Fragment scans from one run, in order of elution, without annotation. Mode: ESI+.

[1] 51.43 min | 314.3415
54.973 | 6719
56.951 | 686
81.102 | 3401
91.075 | 10000
92.074 | 5713
99.059 | 821
148.915 | 4021
149.946 | 3579
225.106 | 8809
225.979 | 597

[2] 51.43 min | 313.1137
91.059 | 10000
99.009 | 1033
149.042 | 4373

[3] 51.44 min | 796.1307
103.049 | 10000
184.042 | 5381
375.074 | 1576
378.102 | 2046
467.254 | 1416
506.212 | 1630
512.768 | 7729
527.744 | 3459
554.458 | 1726
554.767 | 2805
555.104 | 4722
586.911 | 5967
701.940 | 2266
781.506 | 1345

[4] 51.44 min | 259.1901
54.899 | 6774
56.982 | 6967
70.996 | 6774
81.064 | 4591
98.969 | 5653
101.057 | 9161
110.977 | 6950
123.104 | 10000
147.021 | 8246
149.094 | 5285
157.083 | 4436
175.037 | 5815
203.114 | 6465
241.019 | 4921

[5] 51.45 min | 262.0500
56.902 | 1222
99.031 | 5869
113.024 | 825
157.930 | 807
159.003 | 2010
160.049 | 1510
173.006 | 1021
173.999 | 1208
177.906 | 10000
189.989 | 767
201.966 | 994
204.019 | 861
218.066 | 858
244.088 | 1262

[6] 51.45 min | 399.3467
56.949 | 1398
71.078 | 1074
88.116 | 10000
129.067 | 796
147.049 | 599
165.059 | 1027
198.937 | 869
200.112 | 673
221.149 | 1393
249.096 | 1665
267.160 | 1625
277.300 | 1586
356.764 | 4080
358.772 | 1982

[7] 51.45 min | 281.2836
56.980 | 8278
68.968 | 3755
71.095 | 3089
72.977 | 9564
85.042 | 2885
91.048 | 8237
95.021 | 3383
109.059 | 3831
149.069 | 2930
149.946 | 4727
150.963 | 5224
239.155 | 4005
264.975 | 6632
266.898 | 10000

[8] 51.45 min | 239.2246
56.941 | 2466
72.964 | 5603
81.032 | 1833
89.035 | 3420
91.050 | 10000
95.075 | 1367
105.074 | 4942
109.075 | 1339
119.090 | 1376
122.992 | 1864
133.089 | 1932
163.071 | 1331
197.163 | 1575
221.056 | 8871

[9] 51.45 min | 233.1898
56.954 | 10000
59.015 | 3293
69.053 | 2965
81.032 | 2270
95.049 | 2839
105.052 | 2698
107.077 | 3722
121.004 | 2261
149.163 | 2764
159.102 | 2677
175.095 | 2179
177.029 | 2535
190.980 | 2594
215.074 | 3763

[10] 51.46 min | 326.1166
56.913 | 1721
59.019 | 5425
71.063 | 1212
85.092 | 1078
87.989 | 698
89.086 | 714
97.094 | 779
120.970 | 1709
165.111 | 470
183.077 | 1155
241.908 | 10000
266.035 | 858
283.987 | 1077

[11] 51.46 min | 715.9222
356.735 | 2498
384.808 | 5835
399.892 | 2463
426.800 | 7803
441.886 | 2003
468.805 | 4109
483.848 | 4082
510.850 | 10000
514.782 | 2874
521.874 | 1893
542.876 | 4219
578.972 | 6172
591.832 | 1721
606.070 | 3367

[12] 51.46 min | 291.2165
56.968 | 2789
58.983 | 799
81.027 | 730
84.994 | 682
101.071 | 646
105.103 | 2175
109.087 | 877
121.023 | 10000
123.034 | 1333
179.105 | 1384
197.104 | 3858
205.077 | 673
217.122 | 745
227.152 | 736

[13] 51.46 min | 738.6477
86.123 | 470
102.082 | 1256
184.106 | 10000
184.989 | 1995

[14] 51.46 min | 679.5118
209.205 | 5174
210.221 | 2609
325.959 | 2775
336.215 | 3345
386.682 | 1858
435.207 | 7160
436.536 | 2887
442.069 | 1867
512.495 | 2191
619.289 | 2206
643.633 | 2543
661.270 | 1942
661.585 | 10000
662.008 | 3235

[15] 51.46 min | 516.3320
85.039 | 462
88.074 | 4060
89.028 | 2729
102.070 | 10000
119.085 | 1025
327.310 | 814
355.125 | 1310
355.433 | 941
432.304 | 468

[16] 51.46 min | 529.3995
102.059 | 10000
103.128 | 2268
104.046 | 1344
184.061 | 1830

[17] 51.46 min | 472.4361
70.930 | 667
74.068 | 870
88.040 | 5210
102.105 | 10000
111.024 | 1586
115.075 | 811
175.144 | 743
230.968 | 3022
322.201 | 646
355.810 | 549
357.149 | 506
385.148 | 867
442.320 | 551
454.851 | 693

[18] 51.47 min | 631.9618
264.300 | 3328
353.870 | 2642
356.812 | 4097
357.822 | 10000
372.673 | 4014
381.930 | 3035
398.007 | 2588
438.743 | 2396
441.874 | 2705
456.801 | 2734
465.903 | 7642
507.979 | 3203
522.845 | 4363
550.011 | 7861

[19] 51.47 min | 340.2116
56.931 | 10000
68.991 | 2743
100.067 | 4238
101.904 | 1688
107.074 | 1855
111.131 | 2338
148.994 | 2781
165.042 | 2161
182.066 | 2255
193.033 | 2138
213.261 | 2304
227.183 | 1945
249.152 | 7263
267.141 | 2662

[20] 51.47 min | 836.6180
184.041 | 10000
185.008 | 2512
577.464 | 637
778.486 | 1090
778.860 | 999

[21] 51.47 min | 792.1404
121.038 | 6943
181.230 | 1908
184.028 | 7271
315.287 | 10000
359.013 | 1141
492.993 | 1440
507.129 | 1505
543.182 | 1514
549.068 | 2666
584.988 | 2585
604.198 | 1296
642.163 | 1138
689.200 | 1289
775.396 | 8223

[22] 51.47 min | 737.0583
88.038 | 1318
89.072 | 695
102.099 | 10000
103.082 | 743
184.085 | 832
385.428 | 854
399.884 | 767
427.814 | 928
469.856 | 1001
512.023 | 1582
527.013 | 865
553.990 | 3718
660.077 | 1011
678.577 | 610

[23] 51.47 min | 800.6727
184.091 | 10000
184.960 | 1460
610.420 | 450
757.804 | 443

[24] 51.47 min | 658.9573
352.882 | 1299
380.653 | 2471
409.117 | 3213
423.779 | 1335
450.417 | 2883
450.882 | 4944
465.930 | 2269
474.929 | 1682
479.719 | 1516
492.929 | 7222
507.800 | 10000
534.915 | 8066
535.422 | 1407
616.911 | 7856

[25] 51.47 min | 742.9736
383.865 | 1835
398.815 | 1469
411.798 | 3816
426.848 | 1945
453.736 | 3464
468.788 | 3376
496.085 | 4724
510.864 | 4810
511.239 | 2235
524.929 | 1287
537.007 | 1335
537.898 | 10000
619.723 | 7559
620.184 | 1337

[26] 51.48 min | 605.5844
70.986 | 2498
81.031 | 2723
83.120 | 2677
85.057 | 2229
94.951 | 4044
121.108 | 1602
123.159 | 1995
135.017 | 2930
264.202 | 1561
299.031 | 5414
299.357 | 9390
346.111 | 4731
457.755 | 1964
570.671 | 10000

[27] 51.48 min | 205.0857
42.911 | 2954
123.013 | 2617
124.115 | 4854
125.164 | 2098
131.989 | 3425
135.078 | 2607
136.118 | 2166
149.008 | 6807
149.979 | 6558
160.077 | 4089
164.070 | 4590
178.022 | 10000
187.937 | 3113
191.150 | 3030

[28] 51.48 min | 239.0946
69.039 | 2908
72.968 | 3655
82.941 | 2458
89.039 | 3013
91.055 | 3904
92.051 | 2905
95.111 | 2502
102.046 | 3840
102.997 | 3906
141.940 | 2413
170.129 | 2351
183.969 | 2361
197.903 | 2788
222.255 | 10000

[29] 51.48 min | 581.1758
196.963 | 2216
198.017 | 1759
354.109 | 1160
381.739 | 9634
411.043 | 2289
412.206 | 3640
423.777 | 10000
465.655 | 3074
465.989 | 2269
485.376 | 1003
508.032 | 2778
526.365 | 1896
547.241 | 991
549.904 | 2399

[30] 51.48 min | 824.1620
88.081 | 4512
183.933 | 3953
355.696 | 2324
469.039 | 3315
482.415 | 3584
483.755 | 4548
511.033 | 6377
525.952 | 3367
552.897 | 10000
553.353 | 5361
558.118 | 2561
584.981 | 7183
585.426 | 2443
776.414 | 2485

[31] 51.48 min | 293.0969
57.009 | 958
58.954 | 1091
71.031 | 633
99.079 | 690
101.015 | 10000
123.021 | 8887
147.089 | 634
148.888 | 1721
176.886 | 746
197.084 | 1360
209.050 | 649
237.248 | 735
251.028 | 676
275.170 | 887

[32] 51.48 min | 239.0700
57.025 | 2844
58.904 | 1354
69.068 | 1484
72.933 | 3188
83.052 | 982
89.021 | 2831
91.024 | 5339
95.129 | 1407
96.999 | 1167
102.091 | 10000
104.979 | 3363
109.125 | 1078
149.076 | 988
221.121 | 8632

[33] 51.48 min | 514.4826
89.037 | 945
102.098 | 10000
119.097 | 589
119.957 | 525
285.218 | 482
327.237 | 616
355.229 | 1285
358.912 | 735
372.870 | 670
386.849 | 599
401.859 | 538
428.877 | 577
441.835 | 756

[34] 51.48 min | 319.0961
57.002 | 1743
88.046 | 1726
95.015 | 1825
97.096 | 1374
98.977 | 10000
105.030 | 2275
109.062 | 2605
121.038 | 9374
137.012 | 2095
148.907 | 2849
200.863 | 1457
225.029 | 3533
241.166 | 1322
308.861 | 1914

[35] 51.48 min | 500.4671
74.052 | 10000
88.101 | 2010
102.047 | 3503
102.972 | 594
165.903 | 601
193.202 | 626
194.986 | 714
201.992 | 936
204.153 | 816
335.103 | 1105
359.706 | 612
381.216 | 760
426.192 | 684
446.076 | 615

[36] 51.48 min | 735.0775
88.116 | 4993
184.058 | 3064
384.703 | 1281
413.922 | 1661
430.821 | 1388
439.834 | 2537
481.988 | 1616
506.671 | 1576
509.053 | 4192
510.766 | 1926
523.877 | 4680
550.880 | 10000
551.515 | 2070
656.965 | 1340

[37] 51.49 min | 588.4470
88.087 | 10000
101.913 | 2073
212.973 | 748
224.958 | 788
299.270 | 1231
306.895 | 760
335.233 | 910
346.361 | 860
398.805 | 1686
418.959 | 1310
449.671 | 809
532.568 | 906
549.208 | 787
553.396 | 2920

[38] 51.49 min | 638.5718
339.297 | 10000
358.654 | 2152
386.790 | 5928
429.689 | 2908
430.939 | 3794
458.804 | 2333
486.861 | 4880
500.705 | 2249
513.865 | 3557
514.800 | 2294
541.154 | 3540
603.512 | 7891
620.583 | 3196
622.854 | 2825

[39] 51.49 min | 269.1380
54.905 | 5908
56.956 | 8760
68.986 | 1198
71.047 | 3308
85.066 | 1808
98.999 | 10000
100.109 | 6509
103.016 | 1223
155.154 | 1143
158.148 | 6504
175.047 | 1364
196.970 | 1486
209.951 | 1111
228.112 | 1193

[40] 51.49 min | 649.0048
352.889 | 3726
370.930 | 2754
372.727 | 4763
398.806 | 10000
440.673 | 4966
482.920 | 4673
498.381 | 3020
507.116 | 7285
512.031 | 2822
521.892 | 3906
548.868 | 6104
561.525 | 3882
581.058 | 2971
589.175 | 2812

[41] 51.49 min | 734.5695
86.106 | 699
87.004 | 556
88.101 | 457
102.071 | 1257
123.066 | 637
184.100 | 10000
185.124 | 1525
440.760 | 417
466.957 | 470
498.886 | 609
543.368 | 712
552.005 | 452
582.841 | 470
657.901 | 715

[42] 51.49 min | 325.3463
59.006 | 3014
68.971 | 3914
71.029 | 2501
83.066 | 10000
85.097 | 3184
87.102 | 2416
95.014 | 3090
97.075 | 6480
107.076 | 1740
123.118 | 2117
148.917 | 2380
229.284 | 3428
283.117 | 3466
307.075 | 2309

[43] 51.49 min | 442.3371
58.974 | 3413
60.009 | 1021
74.007 | 703
88.116 | 10000
99.064 | 3884
117.080 | 462
175.059 | 701
353.178 | 1088
357.021 | 673
362.297 | 425
369.188 | 500
372.682 | 465
391.133 | 439
424.196 | 499

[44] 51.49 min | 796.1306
102.137 | 10000
103.068 | 1487
184.148 | 528
385.788 | 405
401.974 | 930
402.663 | 422
484.427 | 616
528.193 | 518
549.132 | 502
555.892 | 403
587.784 | 781
588.420 | 685
751.247 | 452
757.292 | 613

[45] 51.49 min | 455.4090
71.005 | 3451
101.081 | 2262
102.111 | 10000
143.099 | 1920
148.973 | 3080
190.931 | 2461
231.045 | 4820
240.901 | 2161
322.157 | 1999
355.737 | 3227
371.351 | 1886
383.003 | 2241
385.705 | 3552
437.451 | 1935

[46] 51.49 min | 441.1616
88.003 | 562
99.060 | 10000
102.128 | 1722
352.098 | 4080
356.669 | 1785
357.098 | 1140
370.775 | 1418
381.333 | 535
398.749 | 645
423.237 | 434

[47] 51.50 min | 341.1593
54.988 | 1121
56.995 | 1194
69.075 | 468
71.006 | 1063
73.075 | 6655
81.043 | 936
83.080 | 471
84.981 | 771
91.114 | 10000
95.003 | 598
98.986 | 6411
285.284 | 574
324.762 | 1104
325.100 | 1760

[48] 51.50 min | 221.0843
72.932 | 1885
74.963 | 735
91.071 | 1929
93.079 | 966
148.937 | 10000
208.951 | 618

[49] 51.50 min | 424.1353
88.080 | 1111
89.047 | 1107
96.941 | 424
99.064 | 10000
102.024 | 719
110.902 | 453
132.967 | 673
352.088 | 597
353.990 | 1573
357.756 | 533
364.212 | 443
381.959 | 640

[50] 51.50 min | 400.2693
56.918 | 2612
83.106 | 842
88.062 | 10000
101.038 | 1237
102.090 | 1158
111.118 | 1140
129.029 | 840
129.979 | 767
147.026 | 891
221.156 | 1069
239.082 | 732
249.159 | 1931
266.992 | 1620
276.859 | 826

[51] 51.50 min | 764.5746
86.028 | 709
102.114 | 3926
184.055 | 10000
625.353 | 621
626.195 | 511
679.600 | 609

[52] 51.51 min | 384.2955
56.995 | 2581
58.950 | 7769
70.986 | 2766
88.085 | 2593
97.054 | 1714
102.095 | 8037
117.091 | 2778
175.108 | 1792
197.055 | 1469
213.107 | 1396
328.161 | 2172
338.310 | 5225
356.901 | 2190
384.293 | 10000

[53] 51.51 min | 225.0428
54.941 | 10000
73.063 | 2225
83.037 | 5283

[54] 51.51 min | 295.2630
57.021 | 522
72.980 | 2073
91.074 | 2373
225.017 | 10000
227.006 | 1597

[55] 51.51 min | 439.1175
102.118 | 5940
121.081 | 2005
125.080 | 1021
240.919 | 1846
326.814 | 3964
327.178 | 8302
344.847 | 1990
345.228 | 1264
355.067 | 2047
357.002 | 1119
368.871 | 1498
370.785 | 1385
383.162 | 10000
421.124 | 2530

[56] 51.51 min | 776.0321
102.090 | 2573
384.444 | 3140
384.873 | 2347
400.761 | 2231
426.814 | 6001
468.848 | 8354
483.652 | 2988
483.961 | 2366
510.956 | 9810
514.771 | 10000
542.693 | 6411
578.988 | 3481
605.837 | 4531
716.125 | 5645

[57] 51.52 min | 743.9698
184.058 | 1045
384.800 | 2937
442.914 | 1245
454.736 | 5288
455.249 | 1337
469.526 | 1171
469.829 | 1083
484.164 | 1312
496.770 | 3474
511.454 | 1101
511.932 | 7095
526.036 | 2432
538.939 | 10000
620.922 | 8599

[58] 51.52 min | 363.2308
56.958 | 5400
59.931 | 627
148.966 | 10000
250.835 | 1393
251.135 | 516
345.163 | 1100
363.228 | 3113

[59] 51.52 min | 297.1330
55.010 | 1501
56.997 | 2305
71.018 | 873
72.971 | 2330
75.005 | 908
83.032 | 888
91.010 | 2781
92.995 | 915
97.059 | 1027
225.003 | 3591
226.050 | 1915
227.007 | 10000
228.980 | 1705
283.009 | 1295

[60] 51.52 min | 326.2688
56.972 | 1064
58.933 | 5547
71.075 | 1738
87.959 | 1100
89.041 | 807
102.034 | 695
117.077 | 793
121.040 | 1686
165.039 | 501
182.962 | 2111
205.969 | 560
242.000 | 10000
284.205 | 570
291.185 | 499

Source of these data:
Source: Homo sapiens
Mass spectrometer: Orbitrap Eclipse
Method: MS/MS in quadrupole linear ion trap
Material: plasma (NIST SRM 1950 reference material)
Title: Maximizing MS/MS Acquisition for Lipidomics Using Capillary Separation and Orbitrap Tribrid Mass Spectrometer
